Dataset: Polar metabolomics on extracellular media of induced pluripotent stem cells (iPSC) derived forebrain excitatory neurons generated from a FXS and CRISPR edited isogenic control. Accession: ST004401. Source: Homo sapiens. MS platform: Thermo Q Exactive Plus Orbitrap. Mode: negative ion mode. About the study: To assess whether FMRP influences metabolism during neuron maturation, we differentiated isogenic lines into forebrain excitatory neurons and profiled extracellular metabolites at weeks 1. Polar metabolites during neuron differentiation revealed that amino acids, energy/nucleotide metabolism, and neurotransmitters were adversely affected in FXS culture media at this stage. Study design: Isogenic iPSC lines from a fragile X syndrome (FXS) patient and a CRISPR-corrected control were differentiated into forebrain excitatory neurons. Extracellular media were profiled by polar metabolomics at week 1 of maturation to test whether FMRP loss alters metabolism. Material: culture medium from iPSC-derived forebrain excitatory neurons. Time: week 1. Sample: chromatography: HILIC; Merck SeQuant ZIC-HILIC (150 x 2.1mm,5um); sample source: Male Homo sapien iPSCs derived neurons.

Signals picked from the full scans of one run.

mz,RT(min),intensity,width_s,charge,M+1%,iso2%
215.057,2.69,6.2e4,50,-,-,-
180.041,2.69,6.2e4,20,-,-,-
181.036,2.69,6.1e4,16,-,-,-
398.122,2.69,6.0e4,47,-,-,-
211.098,2.69,5.0e4,9,-,-,-
190.081,2.69,4.1e4,7,-,-,-
398.045,2.69,3.5e4,13,-,-,-
284.127,2.69,3.4e4,6,-,-,-
140.951,2.71,1.8e5,14,-,-,-
799.189,2.71,1.1e5,37,-,-,-
104.974,2.71,7.1e4,12,-,-,-
149.071,2.71,5.1e4,24,-,-,-
78.956,2.71,4.1e4,13,-,-,-
397.838,2.72,3.1e4,23,-,-,-
133.065,2.74,1.3e5,209,-,-,-
144.019,2.74,1.1e5,136,-,-,-
232.084,2.74,9.3e4,27,-,-,-
135.038,2.74,8.4e4,37,-,-,-
192.077,2.74,6.1e4,47,-,-,-
124.039,2.74,5.4e4,23,-,-,-
243.063,2.74,3.3e4,4,-,-,-
269.079,2.74,3.0e4,7,-,-,-
138.030,2.76,2.2e5,39,-,-,-
94.029,2.76,1.5e5,65,-,-,-
336.132,2.76,1.4e5,23,-,-,-
112.039,2.76,1.3e5,212,-,-,-
84.027,2.76,1.2e5,19,-,-,-
203.057,2.76,1.1e5,40,-,-,-
399.125,2.76,1.1e5,19,-,-,-
123.030,2.76,9.7e4,42,-,-,-
84.019,2.76,8.9e4,12,-,-,-
97.003,2.76,8.5e4,22,-,-,-
174.041,2.76,7.1e4,30,-,-,-
92.013,2.76,6.1e4,13,-,-,-
231.100,2.76,5.9e4,23,-,-,-
168.077,2.76,5.9e4,10,-,-,-
421.073,2.76,5.7e4,56,-,-,-
83.032,2.76,5.2e4,20,-,-,-
124.059,2.76,4.9e4,13,-,-,-
208.062,2.76,4.9e4,20,-,-,-
164.057,2.76,4.7e4,10,-,-,-
84.044,2.76,4.6e4,6,-,-,-
134.059,2.76,4.5e4,6,-,-,-
168.041,2.76,4.5e4,16,-,-,-
262.095,2.76,3.1e4,4,-,-,-
398.343,2.77,3.2e4,23,-,-,-
94.003,2.79,2.6e5,19,-,-,-
91.021,2.79,1.7e5,45,-,-,-
110.043,2.79,1.7e5,75,-,-,-
115.014,2.79,1.3e5,14,-,-,-
223.073,2.79,1.3e5,18,1,7,-
79.029,2.79,1.2e5,26,-,-,-
109.003,2.79,1.0e5,10,-,-,-
106.036,2.79,1.0e5,12,-,-,-
106.048,2.79,9.0e4,13,-,-,-
100.998,2.79,8.5e4,13,-,-,-
137.071,2.79,8.2e4,39,-,-,-
189.089,2.79,7.4e4,53,-,-,-
73.016,2.79,6.9e4,72,-,-,-
76.987,2.79,6.6e4,6,-,-,-
72.992,2.79,6.6e4,16,-,-,-
96.044,2.79,6.1e4,13,-,-,-
155.045,2.79,6.1e4,17,-,-,-
241.120,2.79,6.0e4,4,-,-,-
175.098,2.79,5.9e4,12,-,-,-
234.100,2.79,5.5e4,7,-,-,-
162.041,2.79,5.3e4,14,-,-,-
145.059,2.79,5.3e4,9,-,-,-
228.052,2.79,5.2e4,6,-,-,-
226.092,2.79,4.9e4,4,-,-,-
99.055,2.79,4.8e4,9,-,-,-
192.041,2.79,4.8e4,6,-,-,-
72.008,2.79,4.4e4,14,-,-,-
245.116,2.79,4.3e4,12,-,-,-
112.984,2.79,4.0e4,23,-,-,-
292.095,2.79,3.5e4,4,-,-,-
254.080,2.79,3.2e4,6,-,-,-
235.083,2.79,3.1e4,4,-,-,-
323.137,2.79,3.1e4,4,-,-,-
88.039,2.81,6.3e4,52,-,-,-
116.042,2.81,4.9e4,17,-,-,-
233.154,2.81,3.1e4,7,-,-,-
129.018,2.83,9.8e4,139,-,-,-
136.990,2.83,4.4e4,13,-,-,-
735.228,2.86,9.3e4,26,-,-,-
328.046,2.86,6.7e4,46,-,-,-
133.991,2.86,3.7e4,6,-,-,-
398.005,2.86,3.3e4,3,-,-,-
184.097,2.88,1.0e5,39,-,-,-
372.108,2.88,4.3e4,23,-,-,-
609.175,2.89,6.9e4,65,1,28,-
227.093,2.91,7.7e4,41,-,-,-
166.017,2.91,5.9e4,52,-,-,-
139.006,2.91,5.6e4,19,-,-,-
92.974,2.91,3.8e4,7,-,-,-
194.905,2.91,3.8e4,10,-,-,-
131.060,2.93,6.0e4,26,-,-,-
165.018,2.93,5.4e4,16,-,-,-
141.020,2.93,4.9e4,7,-,-,-
163.070,2.93,4.6e4,7,-,-,-
199.098,2.93,4.5e4,13,-,-,-
129.045,2.93,4.4e4,14,-,-,-
188.082,2.93,4.3e4,9,-,-,-
151.014,2.93,3.7e4,10,-,-,-
178.081,2.93,3.5e4,9,-,-,-
117.020,2.95,1.8e5,7,-,-,-
93.019,2.95,6.9e4,42,-,-,-
92.013,2.95,6.4e4,17,-,-,-
134.054,2.95,6.2e4,13,-,-,-
195.067,2.95,5.9e4,22,-,-,-
211.097,2.95,5.8e4,17,-,-,-
126.030,2.95,5.7e4,19,-,-,-
152.082,2.95,5.5e4,40,-,-,-
94.037,2.95,5.0e4,24,-,-,-
174.030,2.95,5.0e4,10,-,-,-
176.065,2.95,4.5e4,12,-,-,-
152.057,2.95,4.2e4,14,-,-,-
110.071,2.95,4.0e4,10,-,-,-
78.956,2.95,3.4e4,13,-,-,-
233.068,2.95,3.3e4,4,-,-,-
287.127,2.95,3.2e4,4,-,-,-
232.120,2.95,3.0e4,4,-,-,-
98.948,2.98,1.2e5,7,-,-,-
398.109,2.98,1.1e5,38,-,-,-
198.539,2.98,5.0e4,7,-,-,-
182.056,2.98,3.8e4,7,-,-,-
120.995,3.00,2.3e5,87,-,-,-
819.165,3.00,8.5e4,50,-,-,-
106.036,3.00,6.7e4,19,-,-,-
72.008,3.00,5.3e4,48,-,-,-
164.057,3.00,4.6e4,7,-,-,-
109.051,3.00,4.6e4,7,-,-,-
119.048,3.00,4.6e4,13,-,-,-
126.055,3.00,3.9e4,16,-,-,-
124.062,3.03,8.5e4,17,-,-,-
132.048,3.03,5.3e4,17,-,-,-
133.991,3.03,4.7e4,16,-,-,-
173.065,3.03,3.3e4,6,-,-,-
163.112,3.05,6.5e4,183,-,-,-
72.992,3.05,5.7e4,10,-,-,-
195.107,3.05,4.9e4,13,-,-,-
71.012,3.05,4.6e4,23,-,-,-
79.956,3.07,1.1e5,24,-,-,-
125.071,3.07,5.7e4,20,-,-,-
120.032,3.07,5.0e4,9,-,-,-
97.065,3.07,3.2e4,6,-,-,-
398.130,3.08,3.1e4,13,-,-,-
151.039,3.10,4.7e4,20,-,-,-
95.979,3.10,4.1e4,7,-,-,-
472.151,3.10,3.1e4,13,-,-,-
117.020,3.12,1.7e5,6,-,-,-
116.034,3.12,5.4e4,11,-,-,-
124.014,3.12,5.0e4,7,-,-,-
199.081,3.12,4.9e4,17,-,-,-
155.045,3.12,4.6e4,9,-,-,-
96.044,3.12,4.6e4,22,-,-,-
163.050,3.12,4.0e4,9,-,-,-
151.014,3.12,3.8e4,9,-,-,-
246.063,3.12,3.0e4,4,-,-,-
79.956,3.15,1.1e5,6,-,-,-
181.051,3.15,5.0e4,14,-,-,-
123.038,3.15,4.5e4,7,-,-,-
192.077,3.15,4.4e4,7,-,-,-
245.116,3.15,4.0e4,6,-,-,-
534.107,3.15,1.2e5,13,1,20,-
136.998,3.17,5.6e4,13,-,-,-
112.984,3.17,3.6e4,6,-,-,-
690.188,3.17,2.9e4,10,-,-,-
126.929,3.19,1.3e5,7,-,-,-
106.036,3.19,7.9e4,40,-,-,-
126.055,3.19,5.3e4,6,-,-,-
367.028,3.19,4.6e4,13,-,-,-
136.039,3.19,3.8e4,6,-,-,-
112.003,3.19,3.8e4,20,-,-,-
174.030,3.19,3.7e4,6,-,-,-
99.522,3.19,3.6e4,10,-,-,-
200.173,3.19,3.1e4,7,-,-,-
176.020,3.22,2.7e5,17,-,-,-
752.144,3.22,2.4e5,13,1,39,-
106.980,3.22,1.1e5,159,-,-,-
178.073,3.22,5.3e4,7,-,-,-
217.084,3.22,5.1e4,6,-,-,-
165.018,3.22,4.9e4,10,-,-,-
286.106,3.22,3.5e4,6,-,-,-
260.115,3.22,3.3e4,4,-,-,-
564.137,3.22,3.3e4,17,-,-,-
774.126,3.24,6.7e4,13,-,-,-
215.105,3.24,6.4e4,6,-,-,-
123.066,3.24,6.1e4,30,-,-,-
729.088,3.24,4.8e4,10,-,-,-
171.030,3.24,4.3e4,6,-,-,-
97.162,3.24,3.8e4,6,-,-,-
128.979,3.24,3.6e4,9,-,-,-
398.109,3.25,8.2e4,8,-,-,-
352.041,3.27,9.7e4,22,-,-,-
176.522,3.27,6.2e4,7,-,-,-
145.059,3.27,5.3e4,10,-,-,-
136.990,3.27,4.7e4,17,-,-,-
225.077,3.27,4.3e4,7,-,-,-
242.566,3.27,3.9e4,11,-,-,-
285.111,3.27,3.6e4,11,-,-,-
128.926,3.29,1.4e5,10,-,-,-
158.081,3.29,6.5e4,50,-,-,-
131.090,3.29,4.8e4,12,-,-,-
258.135,3.29,3.2e4,17,-,-,-
126.931,3.31,1.1e5,6,-,-,-
128.927,3.31,9.8e4,9,-,-,-
375.031,3.32,8.1e4,21,1,30,-
117.020,3.34,1.9e5,12,-,-,-
72.992,3.34,7.4e4,36,-,-,-
126.055,3.34,6.7e4,67,-,-,-
460.062,3.34,6.5e4,66,-,-,-
155.045,3.34,4.4e4,11,-,-,-
141.020,3.34,3.9e4,14,-,-,-
248.973,3.34,3.9e4,17,-,-,-
194.905,3.36,4.7e4,25,-,-,-
131.060,3.36,4.7e4,35,-,-,-
286.141,3.36,4.1e4,32,-,-,-
111.008,3.36,3.9e4,9,-,-,-
171.030,3.36,3.9e4,6,-,-,-
438.027,3.36,3.3e4,10,-,-,-
170.081,3.39,8.5e4,29,-,-,-
206.068,3.39,5.2e4,16,-,-,-
140.071,3.39,4.4e4,9,-,-,-
92.974,3.39,4.2e4,7,-,-,-
143.070,3.41,4.3e4,9,-,-,-
123.901,3.41,3.8e4,9,-,-,-
167.107,3.41,3.4e4,6,-,-,-
99.008,3.43,6.2e4,14,-,-,-
128.071,3.43,3.0e4,6,-,-,-
109.003,3.46,5.0e4,17,-,-,-
96.044,3.46,4.8e4,19,-,-,-
106.043,3.48,6.2e4,12,-,-,-
137.054,3.48,5.6e4,30,-,-,-
176.093,3.48,5.5e4,13,-,-,-
216.052,3.48,5.0e4,13,-,-,-
211.081,3.48,4.5e4,9,-,-,-
176.065,3.48,4.5e4,20,-,-,-
120.032,3.48,4.0e4,17,-,-,-
117.020,3.51,1.7e5,7,-,-,-
115.003,3.51,8.9e4,133,-,-,-
195.067,3.51,5.4e4,23,-,-,-
269.212,3.51,4.9e4,62,-,-,-
188.082,3.51,4.8e4,14,-,-,-
152.082,3.51,4.8e4,14,-,-,-
94.037,3.51,4.2e4,17,-,-,-
215.105,3.51,3.7e4,16,-,-,-
175.098,3.51,3.7e4,17,-,-,-
205.109,3.51,3.4e4,7,-,-,-
232.120,3.51,3.0e4,6,-,-,-
192.088,3.53,4.7e4,25,-,-,-
99.055,3.53,4.3e4,7,-,-,-
192.077,3.53,4.2e4,14,-,-,-
201.041,3.53,4.0e4,9,-,-,-
107.031,3.53,3.9e4,10,-,-,-
125.071,3.55,5.3e4,17,-,-,-
151.039,3.55,4.3e4,16,-,-,-
103.029,3.55,3.1e4,9,-,-,-
117.055,3.58,3.9e4,16,-,-,-
95.979,3.60,5.0e4,30,-,-,-
164.890,3.60,4.8e4,10,-,-,-
139.006,3.60,4.0e4,10,-,-,-
117.928,3.60,3.9e4,7,-,-,-
136.039,3.60,3.3e4,7,-,-,-
128.071,3.60,3.3e4,7,-,-,-
116.927,3.63,2.6e5,154,-,-,-
136.998,3.63,5.7e4,94,-,-,-
103.998,3.63,5.1e4,17,-,-,-
174.049,3.63,3.0e4,6,-,-,-
182.963,3.65,8.4e4,166,-,-,-
93.019,3.65,6.5e4,72,-,-,-
138.038,3.65,6.4e4,19,-,-,-
71.012,3.65,6.2e4,39,-,-,-
168.077,3.65,5.0e4,19,-,-,-
164.057,3.65,5.0e4,9,-,-,-
131.090,3.65,3.5e4,10,-,-,-
80.010,3.65,3.2e4,9,-,-,-
112.984,3.68,3.6e4,7,-,-,-
93.045,3.70,2.5e5,20,-,-,-
137.940,3.70,5.8e4,36,-,-,-
133.991,3.72,2.0e5,16,-,-,-
123.066,3.72,6.9e4,73,-,-,-
192.077,3.72,5.3e4,12,-,-,-
84.044,3.72,4.7e4,19,-,-,-
119.048,3.72,4.4e4,22,-,-,-
145.059,3.72,4.4e4,6,-,-,-
163.050,3.72,4.2e4,19,-,-,-
188.046,3.72,4.0e4,7,-,-,-
216.052,3.72,3.8e4,7,-,-,-
151.039,3.72,3.5e4,6,-,-,-
204.052,3.72,3.3e4,10,-,-,-
74.992,3.72,3.2e4,13,-,-,-
134.059,3.72,3.0e4,6,-,-,-
263.077,3.75,7.6e4,30,-,-,-
166.050,3.77,1.7e5,17,-,-,-
141.020,3.77,6.8e4,13,-,-,-
163.070,3.77,5.5e4,17,-,-,-
85.039,3.77,4.2e4,6,-,-,-
199.081,3.77,4.2e4,25,-,-,-
251.069,3.77,3.0e4,4,-,-,-
117.020,3.80,2.1e5,17,-,-,-
215.068,3.80,6.8e4,75,-,-,-
122.060,3.80,5.9e4,19,-,-,-
186.067,3.80,5.8e4,38,-,-,-
254.116,3.80,5.5e4,9,-,-,-
129.045,3.80,5.0e4,16,-,-,-
165.018,3.80,4.6e4,33,-,-,-
95.979,3.80,4.6e4,12,-,-,-
162.041,3.80,4.5e4,30,-,-,-
121.014,3.80,4.5e4,25,-,-,-
127.014,3.80,4.1e4,19,-,-,-
125.054,3.80,4.1e4,7,-,-,-
230.041,3.80,4.1e4,13,-,-,-
220.101,3.80,3.9e4,7,-,-,-
152.001,3.82,2.0e5,19,-,-,-
345.127,3.82,1.4e5,12,-,-,-
118.004,3.82,9.5e4,68,-,-,-
134.054,3.82,6.7e4,59,-,-,-
149.071,3.82,6.0e4,23,-,-,-
92.013,3.82,5.8e4,59,-,-,-
124.014,3.82,4.7e4,23,-,-,-
123.038,3.82,4.7e4,23,-,-,-
344.130,3.82,4.6e4,12,-,-,-
174.030,3.82,4.4e4,32,-,-,-
182.056,3.82,4.0e4,6,-,-,-
221.068,3.82,3.4e4,12,-,-,-
138.055,3.84,1.1e5,19,-,-,-
185.111,3.84,9.0e4,205,-,-,-
284.127,3.84,3.9e4,10,-,-,-
128.071,3.84,3.4e4,12,-,-,-
165.030,3.84,3.0e4,7,-,-,-
144.066,3.89,1.5e5,55,-,-,-
259.055,3.89,4.5e4,16,-,-,-
268.925,3.89,3.2e4,58,-,-,-
199.098,3.92,6.3e4,30,-,-,-
107.060,3.92,5.2e4,19,-,-,-
188.046,3.92,4.9e4,6,-,-,-
190.081,3.92,4.6e4,10,-,-,-
155.070,3.92,4.5e4,12,-,-,-
226.092,3.92,4.4e4,22,-,-,-
168.077,3.92,4.4e4,12,-,-,-
233.068,3.92,3.6e4,6,-,-,-
205.109,3.92,3.1e4,7,-,-,-
224.104,3.94,1.5e5,26,-,-,-
229.084,3.94,1.2e5,42,-,-,-
217.073,3.94,8.8e4,143,-,-,-
195.067,3.94,7.0e4,41,-,-,-
176.065,3.94,4.7e4,25,-,-,-
224.057,3.94,4.2e4,27,-,-,-
113.023,3.96,6.6e4,70,-,-,-
178.073,3.96,6.4e4,74,-,-,-
168.041,3.96,6.0e4,22,-,-,-
163.070,3.96,4.9e4,20,-,-,-
211.082,3.96,4.4e4,22,-,-,-
228.932,3.99,1.0e5,73,-,-,-
136.990,3.99,8.3e4,22,-,-,-
131.060,3.99,6.9e4,49,-,-,-
244.120,3.99,5.8e4,25,-,-,-
214.092,3.99,5.6e4,23,-,-,-
93.027,3.99,4.8e4,7,-,-,-
245.116,3.99,3.9e4,12,-,-,-
334.897,3.99,3.0e4,68,-,-,-
122.054,4.01,6.7e4,57,-,-,-
192.077,4.01,4.8e4,20,-,-,-
188.065,4.01,3.8e4,7,-,-,-
217.109,4.01,3.6e4,6,-,-,-
84.019,4.04,8.4e4,77,-,-,-
189.089,4.04,6.1e4,74,-,-,-
119.048,4.04,5.5e4,19,-,-,-
141.020,4.04,5.4e4,41,-,-,-
174.030,4.04,5.2e4,22,-,-,-
179.093,4.04,4.6e4,23,-,-,-
204.052,4.04,4.3e4,9,-,-,-
99.055,4.04,3.8e4,14,-,-,-
155.035,4.06,2.2e5,55,-,-,-
169.051,4.06,1.9e5,77,-,-,-
143.035,4.06,1.5e5,71,-,-,-
135.019,4.06,1.4e5,103,-,-,-
182.046,4.06,1.3e5,192,-,-,-
180.077,4.06,9.9e4,144,-,-,-
212.057,4.06,9.5e4,61,-,-,-
146.046,4.06,9.4e4,42,-,-,-
100.998,4.06,8.5e4,36,-,-,-
160.070,4.06,8.2e4,54,-,-,-
264.101,4.06,8.1e4,46,-,-,-
141.030,4.06,8.0e4,29,-,-,-
116.034,4.06,8.0e4,90,-,-,-
170.072,4.06,7.6e4,43,-,-,-
207.088,4.06,7.3e4,71,-,-,-
126.030,4.06,7.1e4,54,-,-,-
181.051,4.06,7.1e4,75,-,-,-
151.070,4.06,7.0e4,49,-,-,-
73.016,4.06,7.0e4,33,-,-,-
206.068,4.06,6.9e4,49,-,-,-
152.082,4.06,6.9e4,23,-,-,-
109.003,4.06,6.9e4,38,-,-,-
217.084,4.06,6.6e4,42,-,-,-
255.089,4.06,6.5e4,26,-,-,-
175.025,4.06,6.3e4,23,-,-,-
164.057,4.06,6.2e4,36,-,-,-
